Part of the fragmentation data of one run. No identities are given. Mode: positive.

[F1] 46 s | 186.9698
"m/e","INTENSITY"
"145.9311","100"
"163.9388","74"
"118.9422","30"
"97.9686","27"
"141.9579","26"
"117.9342","25"
"181.9508","23"
"128.9500","20"
"96.9609","17"
"105.9352","17"
"100.9314","16"
"124.9657","16"
"144.9219","13"
"166.9801","13"
"126.9654","12"
"114.9684","12"
"143.9567","11"
"101.9397","10"
"135.9427","10"
"146.9290","10"
"125.9860","10"
"85.0429","8"

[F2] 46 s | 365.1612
"m/e","INTENSITY"
"243.0958","100"
"308.8633","48"
"175.1243","45"
"218.9744","45"
"281.1503","43"
"336.0938","41"
"109.0814","39"
"148.9664","39"
"182.0109","39"
"105.0287","37"
"215.1398","37"
"255.9120","37"
"287.3519","37"
"356.7530","37"
"138.0543","36"
"286.8600","36"
"338.1272","36"
"363.1585","36"
"130.0643","34"
"249.1038","34"
"307.0732","34"
"314.6948","34"

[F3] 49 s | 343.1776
"m/e","INTENSITY"
"163.0746","100"
"105.0340","31"
"164.0790","14"
"149.0611","9"
"121.1039","8"
"282.1013","8"
"182.0056","8"
"111.0758","7"
"165.0791","7"
"229.1587","7"
"94.0701","6"
"106.0361","6"
"261.0203","6"
"265.1677","6"
"197.0163","6"
"200.0335","6"
"302.0109","6"
"343.1732","6"
"157.0876","5"
"233.0701","5"
"298.0054","5"
"301.0600","5"

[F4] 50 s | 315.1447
"m/e","INTENSITY"
"149.0598","100"
"105.0333","26"
"150.0635","12"
"313.1413","11"
"106.0392","9"
"243.0525","7"
"131.0845","7"
"177.0869","7"
"196.8907","6"
"207.1115","6"
"215.1428","6"
"289.0262","6"
"254.1416","6"
"296.1267","6"
"264.1489","5"
"279.0306","5"
"211.1081","5"

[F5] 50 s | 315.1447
"m/e","INTENSITY"
"149.0594","100"
"150.0619","26"
"105.0326","17"
"169.0459","6"
"158.1260","6"
"203.0964","6"
"165.1124","4"
"203.0227","4"
"130.1052","4"
"159.0775","4"

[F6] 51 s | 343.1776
"m/e","INTENSITY"
"163.0755","100"
"105.0344","33"
"164.0780","28"
"106.0378","12"
"165.0843","8"
"327.2140","7"
"340.7055","7"
"341.6721","7"
"313.1413","6"
"179.0695","6"
"198.1202","6"
"110.0694","6"
"179.1148","5"
"341.1174","5"
"151.8684","5"
"181.0519","5"
"256.0807","5"
"307.2127","5"
"117.8556","4"

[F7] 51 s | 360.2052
"m/e","INTENSITY"
"163.0761","100"
"105.0336","29"
"164.0807","16"
"106.0390","7"
"165.0836","7"
"298.1411","6"
"243.0122","5"
"162.9847","5"
"152.0547","5"
"92.0504","4"
"280.1301","4"
"183.1125","4"
"229.0113","4"
"232.0695","4"
"297.1548","4"

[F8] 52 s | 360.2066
"m/e","INTENSITY"
"163.0747","100"
"105.0339","35"
"164.0772","10"
"305.1077","6"
"358.1966","6"
"199.1836","5"
"106.0373","5"
"230.0776","5"
"250.1557","5"
"298.0981","5"
"165.0806","4"
"185.1143","4"
"313.2009","4"
"319.2009","4"
"104.9941","4"
"217.0983","4"
"343.2321","4"

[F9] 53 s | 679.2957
"m/e","INTENSITY"
"365.1342","100"
"337.1029","58"
"366.1397","23"
"338.1041","20"
"335.1176","8"
"658.2833","8"
"470.5675","7"
"204.0950","7"
"304.9099","7"
"572.5809","6"
"586.4955","6"
"416.0645","6"
"346.9998","5"
"375.1885","5"
"301.8311","5"
"367.1409","5"
"435.0918","5"
"484.0860","5"
"136.0757","5"
"222.1162","5"
"339.1078","5"
"367.2356","5"

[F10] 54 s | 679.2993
"m/e","INTENSITY"
"365.1354","100"
"337.1029","46"
"366.1387","31"
"338.1059","13"
"238.0506","6"
"339.1116","6"
"366.1811","5"
"424.2034","5"
"243.0990","5"
"633.2733","5"
"110.0659","5"
"503.0403","5"
"446.5261","5"
"105.0369","4"
"220.0232","4"
"282.8968","4"
"339.1446","4"
"599.3014","4"

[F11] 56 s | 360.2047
"m/e","INTENSITY"
"163.0752","100"
"105.0326","34"
"164.0768","17"
"106.0336","7"
"213.1567","6"
"133.1666","5"
"181.1054","5"
"268.1614","5"
"129.0934","5"
"269.9454","5"
"318.1078","5"
"163.1090","5"
"189.0441","5"
"148.0578","4"
"159.0886","4"
"184.9439","4"
"225.0775","4"
"230.0294","4"
"328.1691","4"
"127.0345","4"
"215.0641","4"
"328.1222","4"

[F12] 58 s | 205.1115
"m/e","INTENSITY"
"188.0703","100"
"146.0598","38"
"189.0736","17"
"115.0527","12"
"147.0623","11"
"118.0635","11"
"144.0817","10"
"159.0932","8"
"143.0733","8"
"117.0573","6"
"142.0670","6"
"130.0649","6"
"132.0809","5"
"91.0563","4"
"170.0593","4"

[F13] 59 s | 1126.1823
"m/e","INTENSITY"
"188.0705","100"
"205.0980","69"
"922.0073","58"
"146.0608","22"
"206.1028","17"
"189.0727","12"
"144.0794","10"
"922.9972","8"
"170.0621","8"
"207.1143","8"
"922.9178","8"
"91.0535","7"
"140.0520","7"
"790.9918","7"
"423.8145","7"
"514.7065","7"
"825.6317","7"
"832.1003","7"
"964.5306","7"
"190.0735","7"
"635.9581","7"
"132.0790","6"

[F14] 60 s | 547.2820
"m/e","INTENSITY"
"205.0974","100"
"188.0698","84"
"146.0588","32"
"337.1035","30"
"206.1001","24"
"118.0670","19"
"159.0936","16"
"189.0716","15"
"170.0623","12"
"147.0645","11"
"496.4881","8"
"217.8489","8"
"337.7215","8"
"449.1347","8"
"541.5865","8"
"231.1647","7"
"80.9727","7"
"159.0725","7"
"253.0162","7"
"429.1656","7"
"131.0594","6"
"476.3216","6"

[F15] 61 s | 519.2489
"m/e","INTENSITY"
"205.0970","100"
"188.0695","87"
"146.0596","42"
"206.0977","23"
"118.0625","21"
"144.0805","16"
"189.0689","15"
"147.0618","10"
"160.0758","9"
"160.0998","8"
"105.0389","7"
"119.0700","7"
"170.0568","7"
"131.8414","7"
"117.0565","6"
"145.0801","6"
"261.1873","6"
"298.1049","6"
"498.4882","6"
"507.2676","6"
"159.0890","6"
"175.0953","6"

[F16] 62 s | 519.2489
"m/e","INTENSITY"
"205.0973","100"
"188.0703","53"
"206.0988","19"
"146.0597","15"
"189.0738","10"
"132.0818","6"
"144.0802","6"
"498.4890","6"
"147.0655","5"
"118.0658","5"
"145.0849","4"
"337.1057","4"

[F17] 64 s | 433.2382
"m/e","INTENSITY"
"205.0974","100"
"188.0692","71"
"146.0587","22"
"118.0638","16"
"206.1033","15"
"144.0798","11"
"189.0741","9"
"110.0755","8"
"159.0875","7"
"147.0672","6"
"229.1159","5"
"273.0545","5"
"133.0847","5"
"143.0693","5"
"351.1121","5"
"95.0891","4"
"143.0515","4"
"237.0483","4"
"249.1033","4"
"170.0599","4"
"211.1513","4"
"233.0756","4"

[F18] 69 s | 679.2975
"m/e","INTENSITY"
"365.1354","100"
"337.1051","67"
"366.1414","35"
"338.1033","12"
"205.0963","11"
"247.0397","9"
"637.2275","9"
"229.1107","8"
"126.0571","8"
"431.1362","8"
"176.0307","8"
"183.0318","7"
"222.1015","7"
"369.1211","7"
"421.1621","7"
"336.1815","7"
"339.1044","7"
"365.2191","7"
"395.0404","7"
"676.2808","7"
"215.0350","7"
"240.0180","7"

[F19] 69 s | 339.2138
"m/e","INTENSITY"
"337.1045","100"
"188.0694","19"
"118.0656","13"
"142.0688","9"
"117.0553","6"
"272.1683","5"
"130.0654","5"
"144.0833","5"
"240.1351","5"
"145.0850","4"
"159.0868","4"
"175.0849","4"
"205.0970","4"
"206.0963","4"
"218.0105","4"
"143.0707","4"

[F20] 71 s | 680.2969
"m/e","INTENSITY"
"365.1378","100"
"337.1049","45"
"338.1100","16"
"366.1418","16"
"205.0962","10"
"474.1501","7"
"132.1041","7"
"328.2952","6"
"146.0605","5"
"160.0948","5"
"255.0509","5"
"538.1079","5"
"262.9771","5"
"369.1073","5"
"470.0933","5"
"233.1491","4"
"367.1365","4"
"467.0847","4"
"605.7731","4"

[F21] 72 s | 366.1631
"m/e","INTENSITY"
"188.0709","100"
"205.0957","83"
"330.1242","36"
"243.0975","35"
"117.0531","26"
"132.0835","25"
"146.0613","25"
"194.0884","25"
"340.1632","24"
"216.1151","22"
"293.2092","22"
"295.9393","22"
"303.0898","22"
"167.0649","21"
"235.1054","21"
"253.1017","21"
"258.1180","21"
"359.2399","21"
"118.0658","19"

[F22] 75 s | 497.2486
"m/e","INTENSITY"
"337.1038","100"
"338.1075","11"
"339.1190","10"
"183.1031","9"
"495.5584","8"
"401.1618","6"
"490.2347","6"
"251.9264","6"
"294.9892","6"
"322.1386","6"
"454.1931","6"
"261.1489","6"
"427.7203","5"
"481.2992","5"
"365.1364","5"

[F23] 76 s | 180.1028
"m/e","INTENSITY"
"143.1045","100"
"171.0860","71"
"141.9598","65"
"97.9686","51"
"172.0880","34"
"133.0680","32"
"160.1150","32"
"169.9921","32"
"119.0471","30"
"100.0321","28"
"133.0244","28"
"137.0284","28"
"123.0416","27"
"138.0334","27"
"145.9292","27"
"164.0054","27"
"164.1098","27"
"159.0826","25"
"159.9681","25"
"162.0885","25"
"144.1119","24"
"155.9781","24"

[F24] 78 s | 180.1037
"m/e","INTENSITY"
"171.0874","100"
"143.1065","72"
"145.0155","64"
"141.9623","61"
"157.9726","54"
"118.0448","43"
"172.0854","39"
"170.0672","37"
"146.0421","36"
"100.0320","34"
"151.0413","33"
"153.0149","31"
"125.0981","30"
"149.0587","30"
"97.9706","28"
"134.0722","28"
"141.0208","28"
"155.9632","28"
"147.0422","21"

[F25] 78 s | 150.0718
"m/e","INTENSITY"
"105.0327","100"
"135.0985","26"
"146.0325","26"
"85.9991","25"
"107.0414","25"
"109.0420","25"
"114.0162","25"
"139.0350","24"
"112.0524","21"
"108.9631","19"
"147.9707","19"
"105.0675","18"
"106.0317","18"
"132.0046","14"

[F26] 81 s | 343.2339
"m/e","INTENSITY"
"183.0980","100"
"163.0749","98"
"105.0334","56"
"184.1028","15"
"164.0791","12"
"229.1196","9"
"179.0003","7"
"188.0557","7"
"299.1598","7"
"323.2278","7"
"185.1008","6"
"127.0838","6"
"163.1356","6"
"106.0337","6"
"180.1033","6"
"305.1251","6"
"343.2321","6"
"182.0780","5"
"165.0794","5"
"231.1828","5"

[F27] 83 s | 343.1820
"m/e","INTENSITY"
"183.0981","100"
"163.0747","79"
"105.0329","41"
"184.1000","13"
"164.0803","9"
"181.0545","7"
"265.1515","7"
"248.0907","7"
"229.1196","6"
"166.0077","6"
"258.1019","6"
"111.0066","5"
"106.0367","5"
"263.1189","5"
"108.0290","5"
"224.7435","5"
"231.1133","5"
"332.2156","5"
"165.0776","5"
"251.0748","5"
"261.1391","5"

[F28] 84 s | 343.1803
"m/e","INTENSITY"
"163.0758","100"
"183.0983","76"
"105.0336","37"
"164.0776","26"
"184.1032","19"
"169.1299","9"
"189.0988","9"
"250.0866","9"
"321.6891","8"
"182.1371","8"
"197.0135","8"
"166.1180","8"
"179.0004","8"
"88.0020","7"
"199.9576","7"
"231.0862","7"
"221.0773","7"
"231.0590","7"
"136.0724","6"
"106.0368","5"

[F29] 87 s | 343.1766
"m/e","INTENSITY"
"163.0752","100"
"105.0336","53"
"183.0978","44"
"164.0741","14"
"248.0896","10"
"184.1082","9"
"110.0701","8"
"181.0841","8"
"266.0233","8"
"172.0306","7"
"264.1198","7"
"193.0180","7"
"295.0507","7"
"185.1105","7"
"271.1196","7"
"106.0370","6"
"231.0954","6"
"326.1731","6"
"311.1109","6"
"92.9166","6"
"281.0338","6"
"136.0760","6"

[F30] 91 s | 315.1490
"m/e","INTENSITY"
"149.0596","100"
"105.0332","33"
"150.0607","25"
"265.0123","6"
"105.8884","6"
"227.0656","6"
"250.0802","6"
"155.8986","6"
"273.1038","6"
"185.0921","5"
"264.1584","5"
"313.2538","5"
"96.9146","5"
"201.1628","5"
"225.0059","5"
"273.8634","5"
"299.2492","5"
"106.0367","4"

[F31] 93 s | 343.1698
"m/e","INTENSITY"
"163.0746","100"
"105.0344","65"
"164.0756","23"
"260.9882","8"
"106.0403","8"
"304.0807","7"
"167.1035","7"
"186.1140","7"
"210.0290","7"
"331.1801","7"
"214.1175","7"
"163.1611","6"
"182.9807","6"
"183.0967","6"
"329.1785","6"
"110.9710","6"
"184.1013","6"
"264.0972","6"
"271.0948","6"
"181.0466","6"
"326.0294","6"
"181.0805","5"

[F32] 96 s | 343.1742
"m/e","INTENSITY"
"163.0747","100"
"105.0324","33"
"183.1006","19"
"106.0361","12"
"164.0804","11"
"181.0839","8"
"156.0773","8"
"285.0981","8"
"158.0809","7"
"341.1755","7"
"110.0742","6"
"141.0916","6"
"215.0581","6"
"226.0629","6"
"231.1737","6"
"305.1528","6"
"103.0957","5"
"186.9285","5"
"271.0834","5"
"301.0370","5"
"302.0141","5"
"318.0970","5"

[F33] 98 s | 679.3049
"m/e","INTENSITY"
"365.1345","100"
"337.1049","46"
"366.1362","35"
"338.1057","13"
"434.0928","8"
"556.1526","8"
"484.5848","8"
"212.0827","8"
"337.0532","7"
"451.2821","7"
"599.5445","7"
"334.1719","7"
"474.1018","7"
"587.6420","6"
"593.1448","6"
"340.1081","6"
"425.1538","6"
"525.2204","6"
"581.5414","6"
"640.9568","6"
"338.1930","6"
"339.1089","6"

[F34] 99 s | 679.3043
"m/e","INTENSITY"
"365.1349","100"
"337.1079","79"
"366.1396","33"
"339.1143","15"
"367.1384","14"
"373.9802","11"
"368.6545","11"
"659.5390","10"
"229.0414","10"
"526.1779","10"
"495.7264","9"
"293.0322","9"
"254.9556","9"
"312.0830","9"
"195.9627","8"
"368.1681","8"
"289.1614","8"
"317.9979","8"
"438.9243","8"
"677.0903","8"
"169.9739","8"
"211.0416","8"

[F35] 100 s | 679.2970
"m/e","INTENSITY"
"365.1364","100"
"337.1027","64"
"366.1382","20"
"419.0793","10"
"367.1371","9"
"241.9377","8"
"338.1083","8"
"284.0952","8"
"527.2502","7"
"323.9146","6"
"139.0396","6"
"141.0892","6"
"333.1186","6"
"448.5407","6"
"507.1378","6"
"590.5183","6"
"209.0963","6"
"375.1153","6"
"301.0198","6"
"514.5574","6"
"569.1651","6"
"353.1252","5"

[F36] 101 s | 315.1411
"m/e","INTENSITY"
"149.0598","100"
"105.0333","31"
"106.0378","12"
"150.0649","12"
"187.0509","5"
"161.1431","5"
"147.1109","5"
"141.0939","5"
"292.2294","5"
"147.0795","4"
"116.0678","4"
"117.0574","4"
"148.9058","4"
"151.0391","4"
"237.0851","4"

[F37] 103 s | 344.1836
"m/e","INTENSITY"
"163.0759","100"
"105.0333","56"
"156.0788","11"
"280.1976","8"
"106.0389","7"
"120.0776","7"
"164.0786","7"
"171.1086","7"
"110.9731","7"
"197.1363","7"
"327.0390","7"
"110.0722","6"
"228.0134","6"
"242.1574","6"
"157.0078","6"
"206.0141","6"
"182.0002","6"
"214.0883","6"
"250.0709","6"
"275.1944","6"
"303.7028","6"
"311.1915","6"

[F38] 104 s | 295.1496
"m/e","INTENSITY"
"166.0861","100"
"120.0811","90"
"278.1035","40"
"232.0971","38"
"136.0748","28"
"149.0604","23"
"182.0791","23"
"121.0848","22"
"279.1092","19"
"130.0503","14"
"103.0540","14"
"184.0716","14"
"167.0847","12"
"257.2479","12"
"159.1127","12"
"249.0344","11"
"102.0547","10"
"219.2187","9"
"137.0772","9"
"109.0981","9"
"193.7894","9"
"206.1083","9"

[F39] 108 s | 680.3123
"m/e","INTENSITY"
"365.1351","100"
"337.1047","66"
"366.1393","42"
"367.1443","11"
"338.1040","10"
"110.0728","9"
"676.7821","8"
"633.7535","8"
"269.0609","8"
"455.0577","7"
"580.2380","7"
"635.3263","7"
"183.1151","7"
"288.0906","7"
"439.1242","7"
"472.1476","7"
"111.0716","7"
"311.9882","7"
"369.0784","7"
"514.1066","7"
"537.5361","7"
"299.0533","7"

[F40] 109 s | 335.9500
"m/e","INTENSITY"
"150.0654","100"
"331.9201","45"
"262.1404","41"
"322.6668","41"
"217.0484","39"
"159.1162","38"
"307.0592","38"
"326.9167","38"
"327.8664","36"
"324.1758","34"
"107.0393","32"
"317.8241","32"
"106.0378","31"
"145.0538","31"
"276.7236","31"
"281.8942","31"
"292.1342","31"
"330.1927","31"
"131.0981","30"
"149.0697","30"
"173.1197","30"
"199.1177","30"

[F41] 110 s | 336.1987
"m/e","INTENSITY"
"129.1001","100"
"136.0803","81"
"323.8414","71"
"116.0699","58"
"221.1136","58"
"200.0813","56"
"295.1565","56"
"331.6742","56"
"195.1162","54"
"195.1480","52"
"210.1240","52"
"230.0716","52"
"242.0491","52"
"322.3954","52"
"331.9221","52"
"109.1001","50"
"126.9426","50"
"127.0376","50"
"270.1337","50"
"293.9859","50"
"299.1392","50"
"151.0657","48"

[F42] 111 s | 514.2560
"m/e","INTENSITY"
"235.0916","100"
"148.0598","59"
"506.2134","55"
"409.1689","54"
"505.2130","54"
"183.1118","52"
"130.0521","49"
"505.7117","47"
"512.2467","43"
"267.1112","42"
"496.2113","40"
"496.7141","38"
"290.1220","35"
"441.1933","33"
"239.1188","31"
"217.0822","30"
"497.2072","28"
"195.1147","27"
"250.0897","27"
"304.1187","27"
"447.5475","25"
"510.9825","25"

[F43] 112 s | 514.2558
"m/e","INTENSITY"
"183.1138","100"
"148.0604","75"
"235.0906","65"
"505.2137","53"
"489.7371","52"
"409.1686","48"
"308.1381","47"
"401.6755","47"
"506.2238","47"
"512.2982","44"
"441.1918","43"
"496.6957","43"
"326.1451","39"
"363.1509","36"
"463.9700","36"
"496.8249","36"
"505.7048","35"
"511.4680","35"
"315.1429","34"
"487.7096","33"
"198.0334","31"
"231.1284","31"

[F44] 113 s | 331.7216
"m/e","INTENSITY"
"149.0597","100"
"150.0630","22"
"105.0344","16"
"315.1189","13"
"222.1340","7"
"316.1224","7"
"147.0820","6"
"259.1060","6"
"266.0913","6"
"120.0776","6"
"176.1124","6"
"168.9954","6"
"175.0664","6"
"216.0420","6"
"272.1538","6"
"323.6641","6"
"104.9371","6"
"151.0999","5"
"227.1165","5"
"229.0383","5"
"329.6511","5"
"174.9928","5"

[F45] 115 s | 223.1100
"m/e","INTENSITY"
"95.0465","100"
"209.0849","81"
"205.0818","74"
"105.0329","67"
"202.0974","62"
"159.9732","60"
"203.0426","60"
"191.0286","57"
"204.9737","57"
"107.0867","55"
"121.0597","55"
"164.0105","55"
"95.0058","52"
"127.0390","50"
"148.0336","50"
"170.0361","50"
"197.1252","50"
"123.0790","48"
"143.9448","48"
"198.0111","48"
"200.9655","48"
"208.0798","48"

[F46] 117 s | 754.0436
"m/e","INTENSITY"
"553.2330","100"
"597.7620","97"
"710.2764","94"
"255.1125","88"
"365.1350","88"
"552.2156","88"
"508.7467","85"
"643.2747","85"
"396.6623","82"
"445.1657","82"
"517.2402","79"
"585.6965","79"
"643.9607","79"
"272.1321","76"
"502.2049","76"
"612.6340","76"
"628.8029","76"
"662.2431","76"
"707.1692","76"
"750.7733","76"
"751.8512","76"
"336.7139","74"

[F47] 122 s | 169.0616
"m/e","INTENSITY"
"141.0538","100"
"151.0384","21"
"125.0593","18"
"142.0581","17"
"111.0063","15"
"109.0283","14"
"125.0967","9"
"123.0392","8"
"126.0312","7"
"145.0681","7"
"129.0414","7"
"110.9731","6"
"112.0123","6"
"167.0675","6"
"109.0627","6"
"124.1046","6"
"111.0820","5"
"118.9820","5"
"123.0811","5"
"95.0523","5"
"110.8537","5"
"121.9719","5"

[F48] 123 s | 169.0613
"m/e","INTENSITY"
"141.0550","100"
"109.0285","22"
"126.0299","19"
"111.0069","16"
"125.0594","10"
"142.0603","10"
"167.0701","9"
"139.0741","8"
"109.0633","7"
"125.0945","7"
"110.0325","7"
"154.0249","7"
"127.0354","7"
"112.0491","5"
"130.0026","5"
"95.0485","5"
"111.0862","5"
"121.0295","4"
"93.0700","4"
"108.0187","4"
"144.9652","4"

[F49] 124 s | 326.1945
"m/e","INTENSITY"
"280.1651","100"
"281.1644","37"
"212.0711","20"
"108.0662","18"
"191.0808","18"
"251.0969","18"
"317.2289","18"
"157.1274","17"
"297.6966","17"
"129.1014","17"
"145.0514","17"
"192.0605","17"
"235.1419","17"
"254.0800","17"
"303.1660","17"
"93.0470","16"
"112.0439","16"
"153.0665","16"
"165.1660","16"
"265.1551","16"
"282.1740","16"
"95.0601","15"

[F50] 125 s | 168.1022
"m/e","INTENSITY"
"149.1175","100"
"117.0902","21"
"141.0555","17"
"131.1091","14"
"126.0304","13"
"112.0439","11"
"129.0211","9"
"111.0076","9"
"125.0583","8"
"150.1188","8"
"123.0437","6"
"132.0598","5"
"139.0750","5"
"94.0357","5"
"151.0753","5"
"121.8753","4"
"132.1122","4"
"133.0611","4"
"151.0416","4"

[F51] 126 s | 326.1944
"m/e","INTENSITY"
"280.1655","100"
"168.0906","81"
"95.0581","27"
"282.1788","24"
"245.1182","21"
"265.1544","21"
"110.0734","18"
"252.0870","18"
"262.1542","18"
"109.0752","17"
"263.1479","17"
"309.1184","17"
"129.0991","16"
"149.0574","16"
"155.0705","16"
"173.1288","16"
"193.0621","16"
"112.0860","16"
"170.0854","16"
"186.0949","16"
"216.0653","16"
"247.2396","16"

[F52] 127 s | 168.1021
"m/e","INTENSITY"
"149.1172","100"
"131.1068","26"
"117.0909","25"
"150.1199","17"
"141.0664","9"
"147.0328","9"
"132.1116","8"
"121.0492","8"
"112.0439","6"
"141.0892","6"
"127.9910","5"
"132.0401","5"
"159.0851","5"
"148.0719","5"
"133.0657","5"
"161.0094","5"
"165.8925","5"
"151.1222","4"
"152.0792","4"
"125.9856","4"
"139.0396","4"
"165.0408","4"

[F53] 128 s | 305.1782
"m/e","INTENSITY"
"137.0598","100"
"138.0630","11"
"122.0368","8"
"273.1120","5"
"129.1016","5"
"149.0578","4"
"152.0610","4"
"243.1020","4"
"213.0959","4"

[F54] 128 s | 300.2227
"m/e","INTENSITY"
"137.0602","100"
"122.0345","23"
"133.0876","16"
"273.1096","15"
"257.2491","14"
"197.0525","11"
"283.1721","11"
"177.0927","8"
"149.0611","6"
"281.8975","6"
"150.1214","5"
"202.8753","5"
"108.9527","5"
"192.1073","5"
"213.0973","5"
"225.0917","5"
"157.1373","5"
"152.0652","4"
"195.1204","4"
"231.1707","4"
"259.0963","4"
"294.1631","4"

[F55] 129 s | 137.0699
"m/e","INTENSITY"
"94.0404","100"
"122.0366","74"
"112.0451","63"
"121.0500","44"
"103.0383","30"
"109.0253","28"
"128.1462","28"
"134.9438","28"
"111.9891","27"
"133.0174","24"
"111.0454","23"
"113.0395","23"

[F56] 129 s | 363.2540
"m/e","INTENSITY"
"181.0501","100"
"347.1673","66"
"137.0590","49"
"326.1692","48"
"120.0819","45"
"361.1869","43"
"164.0800","42"
"163.0761","41"
"171.0955","41"
"343.1008","41"
"167.0725","36"
"354.9450","35"
"361.2259","35"
"190.1171","34"
"356.6965","33"
"209.1105","32"
"357.6886","31"
"146.0660","28"
"195.0396","28"
"257.0902","28"
"265.1384","28"
"343.1956","28"

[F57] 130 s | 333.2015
"m/e","INTENSITY"
"149.0596","100"
"167.0700","25"
"105.0340","22"
"315.1195","21"
"137.0617","19"
"188.0704","17"
"303.1260","16"
"201.1234","16"
"150.0614","14"
"171.0904","14"
"331.1984","13"
"130.0507","12"
"166.0846","12"
"185.0791","11"
"120.0812","10"
"103.0917","10"
"110.0721","10"
"331.2631","10"
"267.0977","9"
"260.1023","9"
"316.1256","9"
"145.0849","9"

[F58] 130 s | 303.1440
"m/e","INTENSITY"
"137.0591","100"
"122.0360","25"
"94.0412","12"
"151.0755","9"
"152.0608","9"
"273.1095","9"
"138.0619","7"
"301.1350","7"
"271.0965","6"
"195.0647","6"
"171.1134","6"
"267.9009","5"
"214.0941","5"
"284.1789","5"
"139.0631","5"
"164.1046","5"
"200.0813","5"
"267.1302","5"
"285.0511","5"
"141.0656","5"
"162.1036","5"
"165.0638","5"

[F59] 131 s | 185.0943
"m/e","INTENSITY"
"153.0545","100"
"154.0618","42"
"125.0585","30"
"170.0555","13"
"155.0663","8"
"139.0399","8"
"95.0130","6"
"169.0487","5"
"95.0485","5"
"183.1001","5"
"165.0904","5"
"110.0372","4"
"137.0958","4"
"113.9618","4"
"123.0790","4"
"111.0431","4"
"141.0909","4"

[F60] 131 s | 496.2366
"m/e","INTENSITY"
"185.0822","100"
"186.0832","23"
"347.1360","23"
"153.0547","22"
"154.0592","21"
"170.0549","14"
"125.0587","13"
"281.1017","13"
"317.1241","13"
"209.0814","9"
"121.1039","8"
"337.1058","8"
"251.0874","8"
"481.2292","8"
"327.1217","8"
"477.2291","8"
"139.0396","7"
"299.1078","7"
"397.1257","7"
"115.0418","7"
"147.0820","7"
"195.0647","7"

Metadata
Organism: Homo sapiens
Acquired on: maXis
Run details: material: skin swab
Study: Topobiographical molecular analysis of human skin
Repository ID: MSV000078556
